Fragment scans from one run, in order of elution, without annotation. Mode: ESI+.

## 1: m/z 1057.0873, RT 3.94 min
70-100%: 136.072, 943.999
30-70%: 386.434, 685.418, 748.646, 805.264, 944.062, 944.120, 945.986, 966.581
10-30%: 250.079, 499.118, 504.316, 624.010, 655.966, 727.358, 750.673, 823.040, 844.298, 873.803, 943.820, 963.026

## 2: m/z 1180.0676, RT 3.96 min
70-100%: 259.054
30-70%: 943.991
10-30%: 223.091, 255.125, 257.113, 258.861, 261.066, 261.761, 263.157, 285.138, 309.055, 573.706, 677.200, 682.176, 721.295, 771.208, 786.773, 807.792, 813.765, 900.589, 946.024, 1052.365

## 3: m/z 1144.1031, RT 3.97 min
70-100%: 223.093
10-30%: 138.841, 162.040, 187.058, 206.004, 224.095, 235.138, 259.066, 516.910, 554.458, 603.709, 638.890, 689.719, 712.730, 717.878, 720.274, 776.745, 803.724, 943.985, 945.002, 993.982
0-10%: 852.804

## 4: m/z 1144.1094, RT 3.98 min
70-100%: 223.091
10-30%: 224.095, 943.993
0-10%: 107.962, 134.852, 161.124, 176.180, 190.043, 220.046, 225.103, 259.063, 268.982, 273.980, 377.882, 556.837, 755.672, 842.194, 865.183, 944.121, 954.023, 971.923, 1117.897

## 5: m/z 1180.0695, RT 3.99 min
70-100%: 259.055
30-70%: 944.980
10-30%: 44.953, 71.097, 222.904, 223.097, 241.075, 256.143, 278.133, 338.007, 412.107, 485.679, 691.231, 774.694, 848.786, 891.152, 896.234, 920.190, 943.994, 993.549, 1102.921, 1122.707

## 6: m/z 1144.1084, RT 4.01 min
70-100%: 223.095
30-70%: 943.976
10-30%: 103.892, 144.938, 173.021, 207.195, 224.098, 225.111, 241.109, 560.916, 574.021, 616.723, 616.792, 701.989, 703.683, 779.876, 811.660, 819.139, 820.330, 833.023, 944.026, 988.811

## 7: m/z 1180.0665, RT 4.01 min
70-100%: 259.055
30-70%: 260.057
10-30%: 195.033, 255.182, 261.056, 263.054, 278.073, 288.012, 435.410, 545.161, 551.224, 638.362, 756.930, 794.793, 873.604, 901.891, 904.978, 944.047, 944.157, 953.771, 982.587, 1136.722

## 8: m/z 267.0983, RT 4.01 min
70-100%: 159.039, 192.020
30-70%: 234.066
10-30%: 119.047, 119.086, 122.096, 131.047, 150.029, 158.031, 160.048, 162.951, 165.031, 172.200, 182.809, 191.010, 191.062, 193.026, 194.018, 197.104, 234.090, 235.068, 236.143

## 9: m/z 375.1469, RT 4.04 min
70-100%: 112.109, 302.069
30-70%: 113.115, 116.018, 125.001, 162.966, 222.006, 260.025, 303.062
10-30%: 105.072, 144.885, 156.016, 160.978, 161.980, 165.067, 220.007, 224.014, 254.842, 300.072, 301.072, 339.194, 354.892

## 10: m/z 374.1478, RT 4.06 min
70-100%: 301.074
30-70%: 112.111, 221.011, 222.005, 300.071, 302.069
10-30%: 113.115, 123.020, 159.082, 160.972, 161.974, 162.970, 165.068, 168.873, 208.018, 219.942, 220.010, 223.012, 224.965, 259.054, 271.009, 303.071

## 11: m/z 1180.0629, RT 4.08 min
70-100%: 259.057
10-30%: 137.979, 256.962, 260.062, 261.069, 363.041, 658.763, 729.975, 863.602, 943.948, 944.000
0-10%: 136.064, 184.854, 348.156, 481.927, 620.802, 645.720, 649.808, 793.896, 840.641, 851.589, 905.397

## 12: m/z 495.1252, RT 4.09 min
70-100%: 259.054
30-70%: 177.127, 307.926, 337.850
10-30%: 120.077, 169.095, 184.981, 227.006, 260.070, 261.059, 277.069, 293.823, 296.906, 300.873, 328.214, 335.199, 378.857, 381.761, 396.230, 397.824, 419.873
0-10%: 261.104

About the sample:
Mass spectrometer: maXis
Preparation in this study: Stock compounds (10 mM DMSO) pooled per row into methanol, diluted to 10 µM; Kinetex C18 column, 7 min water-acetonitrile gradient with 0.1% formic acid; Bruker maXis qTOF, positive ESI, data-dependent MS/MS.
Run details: run type: standard; dose: 10 µM; extract: methanol
Dataset: NIH Pharmacologically Active Library
